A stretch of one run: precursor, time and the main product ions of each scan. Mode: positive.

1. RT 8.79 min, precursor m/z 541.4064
```
541.4081/100.0
87.0441/7.6
283.2763/6.4
284.2682/6.3
539.3882/5.2
282.2923/5.0
426.8760/4.5
539.4312/4.5
496.4106/4.4
101.0583/3.3
256.2534/2.9
300.0681/2.6
436.3494/2.4
444.2367/2.4
449.3549/2.3
538.4649/2.3
292.1164/2.2
334.2188/2.2
381.3172/2.2
492.3658/2.1
171.1378/1.9
283.0456/1.8
538.5885/1.8
```

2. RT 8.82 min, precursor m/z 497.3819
```
497.3799/100.0
98.9825/41.7
495.5695/16.5
494.5577/13.6
438.2664/6.6
319.3305/4.9
476.3986/4.0
283.2640/3.7
435.3552/3.7
441.3834/3.7
457.3391/3.7
184.2055/3.5
383.1555/3.4
267.2876/3.2
267.1679/3.1
441.3506/3.1
288.1350/2.5
442.3575/2.5
473.0026/2.5
494.2292/2.5
```

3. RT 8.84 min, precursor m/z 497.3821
```
98.9832/100.0
497.3822/53.0
494.5648/39.8
267.1752/23.7
435.3628/18.8
221.1364/17.4
457.3432/17.4
179.1772/16.8
494.6044/15.5
436.3569/14.5
223.1246/13.8
495.5725/13.8
98.1021/12.5
349.2850/12.5
195.0340/11.8
109.0979/10.2
85.0989/9.2
216.1747/8.6
135.1156/8.2
177.1250/8.2
299.3053/7.9
435.3191/7.9
319.3450/7.6
333.1243/7.6
118.9526/7.2
199.1662/7.2
359.3620/5.9
495.3607/5.9
```

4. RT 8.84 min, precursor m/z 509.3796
```
509.3784/100.0
227.2003/14.5
177.1122/10.6
180.1827/6.9
113.1287/6.1
155.1099/6.1
407.3014/5.9
98.9811/5.4
225.9571/5.2
311.2940/5.2
492.3535/5.0
117.0913/4.8
435.3506/4.8
227.1760/4.3
182.9083/4.1
265.1204/4.1
506.3319/4.1
89.0601/3.9
174.9819/3.9
83.0857/3.7
429.3262/3.7
```

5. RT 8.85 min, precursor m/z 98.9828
```
98.9835/100.0
99.0901/26.4
99.0525/7.8
```

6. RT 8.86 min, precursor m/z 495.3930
```
98.9826/100.0
435.3531/23.2
263.1748/6.8
267.1541/6.8
268.1765/5.8
436.3394/5.7
396.2242/5.5
309.0980/5.3
85.1017/4.4
116.9869/4.4
137.1341/4.4
89.0560/4.2
227.2014/4.2
493.4778/4.0
109.1026/3.8
137.0091/3.8
436.3787/3.8
493.2247/3.8
457.3420/3.6
201.0094/3.5
285.1757/3.3
437.3817/3.3
455.3285/3.3
477.2931/2.9
492.5369/2.9
493.3619/2.9
```

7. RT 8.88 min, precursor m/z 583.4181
```
583.4183/100.0
563.4807/9.3
182.9677/7.7
581.4302/7.7
186.1249/5.1
174.1017/5.0
246.9173/5.0
349.3419/5.0
564.3824/5.0
116.0727/4.7
535.5289/4.7
233.1745/4.5
339.3176/4.5
562.5259/4.2
137.1014/4.1
81.0296/3.9
581.2243/3.9
117.0889/3.8
175.1284/3.8
184.9641/3.8
421.2418/3.8
569.4235/3.8
291.1872/3.6
451.4375/3.6
473.3617/3.6
564.5207/3.6
265.1652/3.5
581.3421/3.5
```

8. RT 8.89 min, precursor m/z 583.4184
```
583.4217/100.0
581.4516/24.2
562.5220/18.8
117.0907/12.2
349.3554/12.2
227.1986/11.6
479.8230/11.6
543.3237/11.0
555.4450/10.4
558.0346/10.4
267.1856/10.2
81.0632/9.9
563.5308/9.9
177.1127/9.6
457.9177/9.6
265.2698/9.3
463.8374/9.0
175.1411/8.7
89.0582/8.4
273.1874/8.4
310.0975/8.1
559.0116/8.1
98.9700/7.8
133.0871/7.8
99.0761/7.2
343.3268/7.2
135.1176/6.9
233.1753/6.9
```

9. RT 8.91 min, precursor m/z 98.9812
```
98.9827/100.0
80.9711/10.5
```

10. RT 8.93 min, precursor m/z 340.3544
```
340.3555/100.0
338.3412/15.5
195.1146/6.1
97.0661/5.4
171.0780/5.2
298.2817/5.2
254.2813/4.5
111.0765/4.3
338.1756/4.3
226.2088/4.0
```

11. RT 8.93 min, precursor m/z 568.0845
```
117.0901/100.0
233.1724/55.1
175.1323/40.3
146.1105/31.3
310.3172/25.8
283.2616/24.9
99.0774/18.9
123.1150/16.1
282.2797/15.7
299.3094/13.4
566.5644/12.0
118.0927/11.3
89.0604/10.6
565.5638/10.6
115.0742/9.9
189.1632/9.0
311.3307/8.3
227.1945/7.8
137.1043/7.4
566.4825/7.4
222.0245/6.5
87.0423/6.2
97.0632/6.2
95.0837/5.8
166.1273/5.8
333.2794/5.8
95.0623/5.5
184.1276/5.5
```

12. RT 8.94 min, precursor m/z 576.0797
```
117.0903/100.0
233.1747/44.6
186.1248/40.4
175.1302/25.0
101.0955/22.8
115.0731/18.3
81.0296/14.4
198.1264/12.8
391.3358/12.2
487.3241/11.9
157.0885/11.2
573.3468/11.2
332.2139/10.9
572.4261/10.9
99.0783/10.6
215.1559/10.6
146.1094/10.3
256.9834/9.9
273.1905/9.9
309.2295/9.9
98.9783/9.6
132.0670/9.6
177.1382/9.6
291.2155/9.6
350.2734/9.6
297.2783/9.3
349.2551/9.3
408.2943/9.3
```

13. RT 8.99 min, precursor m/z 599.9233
```
599.9236/100.0
227.2004/80.8
169.1192/79.2
255.2317/70.8
243.1671/50.8
137.1087/47.5
166.0972/41.7
595.4424/38.3
597.4312/37.5
176.1387/35.0
225.1802/35.0
596.3798/31.7
301.7046/29.2
115.0728/28.3
174.1434/28.3
183.1737/25.0
345.2356/24.2
358.2677/24.2
195.2130/23.3
119.0974/22.5
435.2578/22.5
101.0592/21.7
219.1444/21.7
331.1677/21.7
124.0854/20.8
320.2061/20.8
562.5411/20.8
```

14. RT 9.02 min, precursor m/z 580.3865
```
580.3901/100.0
227.1990/35.8
255.2280/19.3
282.2807/13.1
324.2856/10.5
81.0288/10.1
117.0882/9.3
562.5201/9.3
578.4131/7.5
496.8354/7.2
577.3821/7.2
144.0741/6.3
435.3684/6.0
331.2135/5.7
569.3404/5.4
175.1382/5.1
133.0848/5.0
577.4161/5.0
166.1290/4.8
536.5496/4.8
208.8703/4.5
299.3168/4.4
544.5334/4.4
157.1302/4.2
283.1894/4.2
550.5125/4.2
```

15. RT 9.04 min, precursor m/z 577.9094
```
255.2295/100.0
575.3776/82.3
81.0308/75.4
577.9045/71.5
186.1220/50.0
283.2785/44.6
117.0907/35.4
195.8065/35.4
175.1005/33.1
228.2054/33.1
227.2000/32.3
569.4105/32.3
291.2188/29.2
576.3796/29.2
292.2392/26.9
124.0072/26.1
81.0686/23.8
99.0785/23.8
267.1784/23.8
481.2349/23.8
371.2514/22.3
264.2774/21.5
109.0970/20.8
146.0833/20.8
176.1336/20.0
244.1645/20.0
367.2350/20.0
309.3019/19.2
```

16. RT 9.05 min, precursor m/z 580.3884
```
580.3855/100.0
282.2739/14.2
227.1970/12.5
283.2731/10.6
244.1705/8.7
324.2827/8.0
325.2924/7.0
280.2664/6.6
435.3579/6.1
578.4062/5.9
577.3832/5.6
133.0859/5.5
310.2953/4.9
401.4177/4.8
281.2945/4.4
150.1307/4.2
81.0264/3.9
293.7056/3.9
279.2813/3.8
283.2411/3.7
214.1382/3.6
141.1654/3.4
186.1202/3.4
331.2371/3.4
321.2691/3.3
546.5027/3.2
151.0969/3.1
172.1315/3.1
```

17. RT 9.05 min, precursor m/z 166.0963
```
166.0955/100.0
124.0848/58.0
84.0437/14.2
139.0860/3.4
125.0689/3.2
```

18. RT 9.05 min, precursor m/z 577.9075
```
575.3738/100.0
227.2017/78.2
255.2316/56.9
324.2900/55.9
576.3785/32.4
117.0919/30.9
576.4062/28.7
147.1170/26.1
260.2172/25.5
436.3743/25.0
98.9828/23.9
342.3136/19.2
282.2997/17.0
99.0774/16.5
224.2804/16.5
280.2663/16.0
327.3366/16.0
561.2449/15.4
229.1480/14.9
310.2974/14.9
576.3110/14.9
152.0092/14.4
201.7982/14.4
273.1699/14.4
319.1634/14.4
386.2860/14.4
399.3975/14.4
243.1654/13.8
```

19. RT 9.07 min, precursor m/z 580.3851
```
580.3927/100.0
227.1999/17.7
282.2789/17.4
244.1594/16.6
310.3134/14.3
81.0295/13.8
186.1245/10.1
389.2606/10.1
171.1322/9.9
98.9823/9.4
87.0457/9.1
577.4371/9.1
283.2538/8.8
286.8607/8.8
478.2997/8.8
99.1155/8.6
175.1293/8.6
324.2892/8.6
535.5236/8.3
577.9550/8.1
562.5374/7.8
563.5686/7.5
296.1838/7.3
299.2994/7.3
319.2911/7.3
545.5200/6.8
139.0369/6.5
215.1409/6.5
```

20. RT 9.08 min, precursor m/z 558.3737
```
124.0854/100.0
558.3752/91.6
255.2290/10.1
126.0632/9.8
556.4285/7.8
435.3601/7.2
504.3384/7.2
227.2003/7.1
123.0867/6.5
175.8153/5.3
283.2607/5.1
302.7082/4.7
280.2635/4.4
83.0558/4.2
262.2471/4.2
290.0988/4.2
231.0537/3.9
503.3226/3.9
555.8862/3.8
391.2007/3.6
98.1037/3.5
515.3304/3.5
109.0989/3.3
125.0808/3.3
176.9579/3.3
461.2342/3.3
214.1235/3.2
237.2139/3.2
```

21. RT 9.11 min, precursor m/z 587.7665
```
117.0897/100.0
233.1717/62.2
175.1311/36.8
585.3950/21.9
87.0427/18.7
146.1136/17.1
176.1345/16.2
349.3447/15.5
232.1350/14.6
204.1515/14.3
426.3148/12.7
417.0800/12.1
586.0529/11.4
166.1292/11.1
108.0849/10.8
308.2973/10.8
465.3850/10.8
235.1762/10.2
173.1206/9.8
475.9771/9.8
584.5033/9.5
245.1790/9.2
115.0696/8.3
171.1377/8.3
511.3925/7.9
526.8448/7.6
584.4313/7.6
357.0826/7.3
```

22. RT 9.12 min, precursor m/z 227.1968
```
227.2004/100.0
85.1033/7.4
80.9505/6.9
109.0995/6.6
149.1310/6.3
```

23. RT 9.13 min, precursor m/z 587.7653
```
117.0892/100.0
175.1285/47.5
291.2261/20.9
115.0691/15.8
558.0411/15.8
585.3972/15.3
349.2631/14.1
150.1007/13.8
233.1667/13.8
483.3513/13.3
78.0636/11.9
99.0770/11.9
157.1196/11.0
251.1750/10.2
207.2164/9.0
234.1847/9.0
409.3692/9.0
146.1125/8.5
263.2001/8.5
511.2641/7.9
509.3607/7.3
585.9611/7.3
283.2594/7.1
253.1875/6.5
309.2246/6.5
101.0926/6.2
425.3037/6.2
525.4954/6.2
```

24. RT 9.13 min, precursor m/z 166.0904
```
124.0851/100.0
84.0421/9.5
83.0590/8.0
125.0942/6.6
138.0998/6.4
125.0727/4.4
131.9538/3.0
```

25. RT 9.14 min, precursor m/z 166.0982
```
166.0956/100.0
124.0853/56.0
125.0823/8.1
148.0844/7.2
124.0625/6.2
130.0385/5.8
109.0381/3.5
149.0719/2.5
150.0881/2.4
123.0890/2.0
83.0554/1.9
125.9636/1.7
```

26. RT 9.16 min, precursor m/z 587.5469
```
587.5462/100.0
117.0890/22.8
175.1295/20.9
233.1708/20.9
146.1078/20.7
584.4596/12.7
157.1162/12.4
413.9770/9.2
558.0207/8.5
342.6638/8.1
585.4521/6.6
367.2589/6.3
585.4883/6.1
173.1478/5.9
176.1436/5.8
234.1754/5.8
475.9876/5.6
204.1413/5.4
309.2767/5.3
195.1463/5.1
99.0772/4.9
108.0835/4.9
283.2654/4.9
201.1850/4.6
292.2111/4.6
191.0376/4.4
312.2892/4.4
579.3642/4.2
```

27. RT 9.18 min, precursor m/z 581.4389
```
581.4391/100.0
```

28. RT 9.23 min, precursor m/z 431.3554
```
98.9823/100.0
431.3537/70.8
167.0691/34.7
165.0879/23.1
429.3774/13.4
165.0535/10.2
429.2751/7.8
177.0873/7.3
429.3064/5.6
116.9952/5.3
179.0690/5.3
153.0547/4.9
151.0675/4.5
205.1229/4.5
164.0818/4.0
207.1062/3.9
163.1422/3.8
166.9509/3.8
179.1033/3.8
177.1152/3.7
267.1768/3.7
409.8658/3.5
123.1155/3.2
175.1592/3.2
319.2295/3.1
149.0410/3.0
193.0849/3.0
311.2982/3.0
```

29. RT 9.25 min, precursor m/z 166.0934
```
124.0864/100.0
166.0963/85.0
123.0895/12.2
125.0842/6.4
107.0579/4.8
138.0793/4.5
148.0831/4.5
83.0594/3.6
122.0704/3.4
150.0618/3.0
```

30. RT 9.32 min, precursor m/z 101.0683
```
101.0689/100.0
100.0738/12.9
101.1013/3.7
```

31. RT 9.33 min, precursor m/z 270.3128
```
270.3135/100.0
111.1161/4.0
268.2644/4.0
226.2498/2.7
```

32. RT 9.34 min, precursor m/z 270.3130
```
270.3140/100.0
85.0999/14.2
211.1667/9.3
230.1387/5.9
185.1066/5.7
82.9434/4.7
156.0095/4.7
```

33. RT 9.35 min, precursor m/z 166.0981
```
166.0968/100.0
124.0852/50.7
84.0427/7.9
125.0674/2.9
99.0569/2.6
125.0858/2.6
83.0578/1.7
148.0866/1.3
149.0839/1.3
```

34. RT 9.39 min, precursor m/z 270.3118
```
270.3132/100.0
184.2048/10.4
226.1319/7.4
230.1314/6.5
85.9239/6.0
233.1596/5.0
```

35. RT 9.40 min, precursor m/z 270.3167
```
169.1931/100.0
85.0650/92.3
230.1328/84.6
```

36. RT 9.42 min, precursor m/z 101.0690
```
101.0697/100.0
100.0761/11.8
101.5501/3.5
```

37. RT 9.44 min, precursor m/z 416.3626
```
416.3612/100.0
151.0766/74.8
371.2317/19.3
123.0784/15.0
150.0650/13.0
86.0343/9.3
152.0847/9.3
178.0934/9.3
135.0766/9.0
121.0633/8.6
163.0733/8.6
413.3808/8.3
192.1063/7.6
278.2514/7.6
206.1238/7.3
191.1068/6.6
255.1196/6.6
172.0821/6.3
95.0794/6.0
149.1319/6.0
189.1320/6.0
```

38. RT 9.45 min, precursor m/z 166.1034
```
124.0851/100.0
125.0793/16.5
150.0606/8.8
84.0360/5.3
120.0563/4.6
122.0830/2.8
```

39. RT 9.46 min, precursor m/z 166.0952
```
166.0955/100.0
124.0857/73.6
148.0891/8.7
125.0667/8.5
125.0871/7.7
84.0411/4.0
149.0903/3.3
126.1490/2.4
```

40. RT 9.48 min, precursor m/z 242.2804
```
242.2843/100.0
149.0712/10.2
85.0986/5.1
165.1451/3.4
197.0359/2.7
```

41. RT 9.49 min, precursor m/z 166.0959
```
166.0968/100.0
124.0847/81.8
125.0700/6.8
125.0844/6.5
84.0430/4.4
108.9292/3.0
107.0615/2.8
148.0769/2.5
```

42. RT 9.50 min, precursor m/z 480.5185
```
480.5159/100.0
435.3538/4.8
256.2672/4.4
228.2325/3.8
89.0583/3.2
179.1427/2.3
257.2669/2.3
464.4494/2.1
227.1962/2.0
127.1439/1.7
307.3003/1.6
436.3513/1.6
97.0975/1.5
241.1351/1.5
195.0621/1.4
281.1042/1.3
```

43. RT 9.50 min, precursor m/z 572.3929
```
572.3967/100.0
189.1516/13.3
136.0822/9.8
570.4739/9.5
228.2083/8.6
570.5161/8.1
569.3084/7.2
530.3605/6.9
569.4844/6.9
133.0855/6.6
162.9061/6.6
570.2160/6.6
255.1290/6.3
227.1996/6.1
175.9641/5.8
570.3998/5.8
569.3897/4.6
```

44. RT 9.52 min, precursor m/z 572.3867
```
569.4014/100.0
570.4107/80.7
227.1985/65.9
256.2403/51.1
570.4839/47.7
527.3552/44.3
569.4686/44.3
570.2796/37.5
394.1711/36.4
284.2637/35.2
152.1486/34.1
405.0504/33.0
569.3149/33.0
569.2377/31.8
310.2964/30.7
444.2708/30.7
507.4933/30.7
89.0564/29.5
167.0819/28.4
329.7322/27.3
312.2933/26.1
436.1603/26.1
293.1860/25.0
349.2964/25.0
555.3796/25.0
570.5791/25.0
135.1140/23.9
175.0893/23.9
```

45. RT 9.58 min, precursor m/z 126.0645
```
126.0640/100.0
124.0836/8.6
83.0617/4.9
85.0406/2.8
```

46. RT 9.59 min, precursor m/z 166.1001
```
166.0964/100.0
124.0863/51.0
148.0852/7.5
125.0691/4.7
137.1056/2.2
83.0614/2.0
97.0704/1.7
136.0656/1.5
125.0894/1.3
```

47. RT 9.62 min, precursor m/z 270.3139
```
270.3178/100.0
252.2000/5.4
85.0987/4.5
268.2643/4.4
225.1434/3.7
```

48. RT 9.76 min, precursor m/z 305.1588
```
132.0805/100.0
148.0107/76.7
114.0896/70.0
104.0052/66.7
```

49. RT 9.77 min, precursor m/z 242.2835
```
242.2847/100.0
242.1022/4.3
```

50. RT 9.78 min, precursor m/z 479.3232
```
479.3201/100.0
311.1325/19.3
98.9827/16.6
267.1709/10.6
435.3593/8.9
267.1192/6.2
435.4901/6.0
312.1219/5.8
162.9076/5.6
215.0565/5.0
232.2101/4.6
280.0254/4.6
335.0713/4.4
476.2933/4.4
461.3523/3.9
476.4270/3.9
203.1375/3.7
433.2300/3.7
436.6550/3.5
97.1010/3.3
437.3662/3.3
```

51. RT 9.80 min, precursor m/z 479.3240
```
479.3222/100.0
98.9829/36.0
476.3376/6.2
435.3474/6.0
113.0971/5.7
243.2796/5.5
99.9886/5.0
336.9796/4.3
476.2803/4.1
```

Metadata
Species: Homo sapiens
Acquired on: maXis
Study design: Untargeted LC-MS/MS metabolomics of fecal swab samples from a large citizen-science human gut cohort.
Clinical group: unhealthy (not otherwise specified)
Material: feces
Extract: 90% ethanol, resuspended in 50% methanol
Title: AmericanGut3K dataset
